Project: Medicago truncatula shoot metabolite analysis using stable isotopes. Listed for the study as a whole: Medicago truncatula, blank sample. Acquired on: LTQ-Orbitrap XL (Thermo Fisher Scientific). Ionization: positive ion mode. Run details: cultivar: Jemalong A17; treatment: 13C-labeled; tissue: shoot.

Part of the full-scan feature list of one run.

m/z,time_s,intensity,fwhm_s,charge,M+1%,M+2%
151.035,307,7.2e5,13,1,5,15
131.129,316,2.6e6,8,1,13,-
152.130,316,7.9e5,10,1,2,-
131.129,323,1.0e7,8,-,-,-
122.925,323,4.0e6,6,-,-,-
136.146,323,2.4e6,8,-,-,-
135.143,323,2.0e6,8,-,-,-
242.926,323,8.6e5,17,-,-,-
122.925,324,7.2e6,6,-,-,-
132.133,324,1.9e6,9,-,-,-
134.139,324,1.8e6,9,-,-,-
326.887,324,8.0e5,18,1,4,14
190.912,326,2.8e6,7,-,-,-
206.886,326,2.6e6,6,-,-,-
410.849,326,1.0e6,19,1,6,-
131.129,329,1.7e7,6,1,13,8
122.925,329,8.3e6,7,-,-,-
136.146,329,4.0e6,6,-,-,-
135.143,329,3.3e6,9,-,-,-
131.129,330,1.6e7,9,1,14,9
169.085,330,1.2e6,13,1,15,8
136.146,332,4.0e6,13,-,-,-
134.139,332,2.3e6,10,1,2,2
258.900,333,2.1e6,21,1,4,18
494.810,333,1.1e6,18,1,7,-
122.925,335,1.7e7,12,-,-,-
206.886,335,6.0e6,9,-,-,-
106.951,335,2.3e6,22,-,-,-
342.861,335,1.8e6,19,1,5,19
662.734,335,1.0e6,18,1,8,45
578.772,335,9.9e5,18,1,7,36
746.695,335,8.8e5,15,1,14,48
830.657,335,8.2e5,12,1,23,62
190.912,336,4.0e6,13,1,3,15
124.923,336,2.4e6,12,-,-,-
426.823,336,2.0e6,18,1,5,31
510.784,336,1.9e6,16,1,7,35
594.746,336,1.5e6,13,1,9,38
678.708,336,1.3e6,12,1,10,48
762.669,336,1.0e6,10,1,20,64
274.874,338,6.1e6,17,1,4,22
358.835,338,3.5e6,15,1,5,29
442.797,338,3.0e6,13,1,5,36
526.758,338,2.8e6,12,1,7,41
610.720,338,1.6e6,12,-,-,-
694.682,338,1.2e6,10,1,10,55
846.631,338,9.6e5,10,1,24,65
778.643,338,8.4e5,10,1,20,71
612.718,338,8.1e5,10,1,9,16
290.848,339,9.6e6,12,1,4,29
206.886,339,8.0e6,6,1,3,23
458.771,339,2.3e6,10,1,5,44
542.732,339,2.1e6,9,1,7,52
374.809,339,2.1e6,10,1,5,35
626.694,339,8.8e5,7,-,-,-
122.925,340,1.8e7,7,1,1,-
212.852,340,1.9e6,6,-,-,-
296.814,340,1.6e6,6,-,-,-
380.775,340,1.4e6,6,-,-,-
170.094,340,1.0e6,11,-,-,-
169.091,340,1.0e6,15,-,-,-
364.801,340,9.2e5,6,-,-,-
175.119,342,1.5e6,4,-,-,-
174.896,342,1.4e6,6,-,-,-
194.033,342,1.2e6,6,-,-,-
231.989,342,9.8e5,6,-,-,-
180.136,343,3.2e7,4,-,-,-
219.095,343,6.7e6,5,-,-,-
177.098,343,2.7e6,10,1,4,-
156.077,343,2.2e6,11,-,-,-
256.048,343,1.9e6,6,-,-,-
257.051,343,1.7e6,6,-,-,-
189.160,343,1.1e6,7,-,-,-
215.054,343,8.5e5,6,-,-,-
214.078,343,7.2e5,5,-,-,-
197.187,343,7.1e5,5,-,-,-
181.139,345,5.9e7,7,-,-,-
179.133,345,3.0e7,5,-,-,-
175.119,345,2.2e7,5,-,-,-
178.129,345,1.4e7,5,1,15,5
176.123,345,6.8e6,7,-,-,-
218.092,345,5.4e6,5,-,-,-
360.268,345,4.1e6,5,-,-,-
217.088,345,3.1e6,5,-,-,-
213.075,345,2.1e6,5,-,-,-
216.085,345,1.5e6,5,-,-,-
398.224,345,1.4e6,5,-,-,-
182.136,345,8.1e5,7,-,-,-
137.074,346,2.3e6,5,-,-,-
175.030,349,6.4e6,7,-,-,-
174.027,349,2.5e6,7,-,-,-
109.060,349,1.8e6,7,-,-,-
173.023,349,1.2e6,7,-,-,-
159.056,349,8.6e5,14,-,-,-
171.017,349,8.2e5,7,-,-,-
108.057,349,7.3e5,7,-,-,-
137.074,350,1.5e8,5,1,0,1
135.068,350,3.1e7,5,1,3,6
677.329,350,7.1e5,8,-,-,-
133.061,351,2.1e7,6,-,-,-
134.064,351,1.3e7,6,1,2,7
543.269,351,1.5e6,8,2,46,-
407.202,351,1.2e6,10,-,-,-
137.074,353,2.0e8,9,1,0,1
136.071,353,8.2e7,13,1,2,2
133.061,353,2.5e7,10,-,-,-
273.141,353,1.4e7,11,1,1,1
272.138,353,1.2e7,11,-,-,-
271.135,353,7.1e6,10,-,-,-
269.128,353,4.8e6,10,-,-,-
270.131,353,4.0e6,10,-,-,-
268.124,353,2.0e6,10,-,-,-
542.265,353,1.6e6,8,2,57,-
408.205,353,1.5e6,10,-,-,-
541.262,353,1.3e6,8,2,73,-
120.048,353,1.3e6,11,-,-,-
409.208,353,1.1e6,11,-,-,-
405.195,353,1.0e6,10,-,-,-
544.272,353,9.3e5,8,1,50,-
540.259,353,9.0e5,10,2,88,-
813.397,353,8.4e5,8,1,71,35
267.121,353,7.7e5,10,-,-,-
136.071,354,7.5e7,8,1,3,2
135.068,354,3.4e7,10,1,3,7
406.198,354,9.3e5,10,-,-,-
137.056,356,8.7e5,9,-,-,-
138.058,357,1.7e6,8,-,-,-
151.090,359,8.2e6,4,-,-,-
137.055,359,1.1e6,7,-,-,-
152.093,361,2.1e7,7,1,0,1
150.087,361,4.5e6,8,-,-,-
149.083,361,1.6e6,8,-,-,-
287.157,361,9.0e5,8,-,-,-
288.160,361,8.8e5,8,-,-,-
124.079,364,1.6e6,5,-,-,-
184.074,364,1.4e6,8,1,14,-
188.087,364,1.3e6,8,-,-,-
189.090,364,1.0e6,8,-,-,-
187.084,364,7.3e5,8,-,-,-
123.076,364,7.1e5,5,-,-,-
151.090,365,4.5e6,6,-,-,-
137.074,367,2.5e7,6,-,-,-
124.079,368,1.8e6,7,-,-,-
265.112,373,1.1e7,7,1,13,5
153.077,373,4.0e6,6,-,-,-
152.074,373,3.0e6,6,-,-,-
151.071,373,1.4e6,7,-,-,-
108.120,373,1.2e6,4,1,4,-
104.107,373,9.2e5,4,-,-,-
108.120,376,2.8e6,7,1,2,-
109.124,376,2.7e6,6,-,-,-
107.117,376,1.5e6,7,1,3,3
137.074,378,4.8e6,14,-,-,-
136.071,378,2.1e6,10,-,-,-
182.123,378,8.3e5,8,-,-,-
181.120,378,7.6e5,6,-,-,-
137.066,383,9.3e5,5,-,-,-
181.075,384,1.2e7,4,1,1,2
181.075,388,2.3e7,8,1,0,1
180.072,388,1.9e7,9,1,2,2
179.069,388,8.4e6,11,-,-,-
360.140,388,5.1e6,8,-,-,-
177.062,388,4.2e6,11,-,-,-
359.137,388,4.2e6,8,-,-,-
137.066,388,3.7e6,8,-,-,-
361.144,388,2.8e6,8,1,3,2
358.134,388,2.6e6,8,-,-,-
136.063,388,2.3e6,9,1,2,2
357.130,388,2.2e6,8,-,-,-
356.127,388,1.2e6,8,-,-,-
135.060,388,8.5e5,11,-,-,-
178.065,389,2.8e6,8,-,-,-
316.139,389,8.6e5,15,-,-,-
219.031,391,1.7e6,15,-,-,-
218.028,391,1.3e6,15,-,-,-
203.057,391,7.6e5,19,-,-,-
118.086,394,8.7e5,5,-,-,-
137.074,397,3.7e6,24,1,0,-
136.071,400,1.6e6,35,1,4,-
163.065,400,1.0e6,5,-,-,-
163.065,403,2.8e6,5,-,-,-
162.062,403,2.4e6,6,-,-,-
161.058,403,9.2e5,6,-,-,-
119.056,403,7.5e5,6,-,-,-
120.084,405,2.0e6,5,-,-,-
119.081,405,8.4e5,5,-,-,-
121.088,408,4.9e6,7,-,-,-
392.117,408,1.3e6,13,-,-,-
489.225,408,1.3e6,13,-,-,-
490.228,408,1.2e6,13,-,-,-
391.114,408,1.1e6,13,-,-,-
376.143,408,1.0e6,15,-,-,-
393.120,408,9.4e5,13,-,-,-
488.222,408,9.0e5,13,-,-,-
161.092,408,8.9e5,5,-,-,-
375.140,408,8.1e5,15,-,-,-
377.146,408,8.1e5,15,-,-,-
533.226,408,7.6e5,11,-,-,-
371.187,410,5.8e6,10,-,-,-
370.184,410,4.7e6,10,-,-,-
